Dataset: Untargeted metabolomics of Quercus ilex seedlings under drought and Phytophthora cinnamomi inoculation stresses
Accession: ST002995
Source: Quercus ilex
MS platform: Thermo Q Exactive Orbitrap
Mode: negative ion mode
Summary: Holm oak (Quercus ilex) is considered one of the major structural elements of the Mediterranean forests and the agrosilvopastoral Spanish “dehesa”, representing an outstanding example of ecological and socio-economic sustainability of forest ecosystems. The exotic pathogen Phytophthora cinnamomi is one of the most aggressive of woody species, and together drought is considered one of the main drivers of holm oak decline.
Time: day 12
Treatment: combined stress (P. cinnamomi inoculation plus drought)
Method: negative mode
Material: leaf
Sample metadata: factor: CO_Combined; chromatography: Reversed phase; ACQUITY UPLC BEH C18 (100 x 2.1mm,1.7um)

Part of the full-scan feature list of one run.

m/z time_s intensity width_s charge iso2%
864.1904 229 1.7e6 5 2 -
725.1724 229 6.4e6 6 1 10
633.0732 229 5.6e6 4 1 8
309.1190 229 1.7e6 3 1 -
389.0878 229 1.1e6 4 1 -
316.0328 230 1.9e6 4 2 -
222.0771 230 1.4e6 3 - -
357.0826 230 8.0e5 3 1 -
866.2019 230 7.1e6 4 1 8
723.1565 230 3.6e6 4 1 -
890.1258 230 1.3e6 3 2 -
481.1352 230 8.0e5 3 1 -
1035.1648 231 8.1e5 2 2 -
651.0509 231 4.9e6 3 2 -
613.0535 231 4.1e6 3 2 -
591.1144 231 3.7e6 4 1 -
601.0548 231 2.0e6 4 2 -
210.0407 231 1.4e6 3 1 -
407.0652 232 2.4e6 4 1 -
457.1926 232 1.5e6 3 1 -
746.0940 232 6.6e6 3 2 -
300.1087 232 3.2e6 3 1 -
395.1920 232 2.0e6 3 1 -
112.9823 232 1.7e6 2 - -
577.6320 232 8.3e5 4 - -
508.1008 232 1.5e6 2 2 -
830.0974 232 8.7e5 5 2 -
346.1140 233 9.1e5 3 1 -
1017.2098 233 9.1e5 3 1 -
137.0241 233 5.8e6 1 - -
419.0982 233 2.7e6 5 1 -
109.0291 233 1.4e6 1 - -
483.0784 233 9.6e5 2 - -
721.6666 233 9.4e5 2 - -
407.0979 233 8.8e5 6 - -
892.1385 233 2.3e6 2 1 -
892.6410 233 1.1e6 2 2 -
689.0691 233 9.1e5 3 1 -
647.1381 233 8.8e5 5 - -
100.9335 233 4.5e6 3 - -
110.9756 233 3.4e6 3 - -
191.0196 233 3.1e6 5 1 -
407.0072 234 4.8e6 5 1 -
117.9286 234 1.9e6 2 - -
130.9440 234 1.6e6 2 - -
677.1262 234 1.3e6 5 - -
179.0348 234 1.3e6 4 - -
1036.6745 234 8.4e5 5 - -
109.0291 234 3.3e6 2 - -
337.0826 234 2.3e6 4 - -
133.0141 234 1.8e6 5 - -
286.7607 234 1.8e6 2 - -
291.4109 234 1.8e6 2 - -
132.9233 234 1.6e6 5 - -
727.1932 234 1.3e6 3 1 -
288.3903 234 1.1e6 3 - -
245.0817 234 6.9e6 3 1 -
112.9890 234 2.9e6 7 - -
313.0922 234 1.1e6 3 - -
587.1371 234 9.7e5 3 - -
355.0301 234 8.6e5 3 - -
125.0240 235 3.2e6 3 - -
385.0327 235 3.2e6 3 - -
123.0447 235 2.3e6 4 - -
115.9206 235 2.0e6 4 - -
149.0241 235 1.5e6 6 - -
290.0887 235 1.4e6 4 - -
221.0817 235 1.3e6 3 - -
144.7899 235 1.2e6 3 - -
421.0232 235 1.2e6 4 1 -
615.1283 235 1.0e6 4 1 35
289.7593 235 8.8e5 4 3 -
164.0113 235 8.7e5 3 - -
205.0504 235 8.6e5 4 - -
83.0136 235 8.4e5 3 - -
869.2297 235 5.4e6 3 1 18
72.2693 235 4.6e6 4 - -
112.9874 235 3.0e6 4 - -
288.0591 235 2.9e6 5 - -
291.4181 235 2.5e6 3 - -
286.7536 235 2.5e6 3 - -
117.9285 235 2.4e6 1 1 -
165.0191 235 2.2e6 4 - -
290.0581 235 2.1e6 4 - -
203.0712 235 1.3e6 3 - -
121.0292 235 1.2e6 3 - -
114.9339 235 1.0e6 4 - -
173.0816 235 8.7e5 2 - -
488.1563 235 7.8e5 3 - -
323.0327 235 2.7e6 3 1 30
144.9233 235 1.8e6 5 - -
150.0558 235 1.7e6 3 - -
463.0878 235 1.6e6 3 - -
481.1344 235 1.3e6 4 1 -
463.1617 235 1.1e6 2 - -
96.9678 235 8.8e5 5 - -
197.0454 235 8.5e5 3 - -
367.1244 235 8.5e5 2 - -
151.0399 236 7.3e6 9 1 -
159.0449 236 8.0e5 3 - -
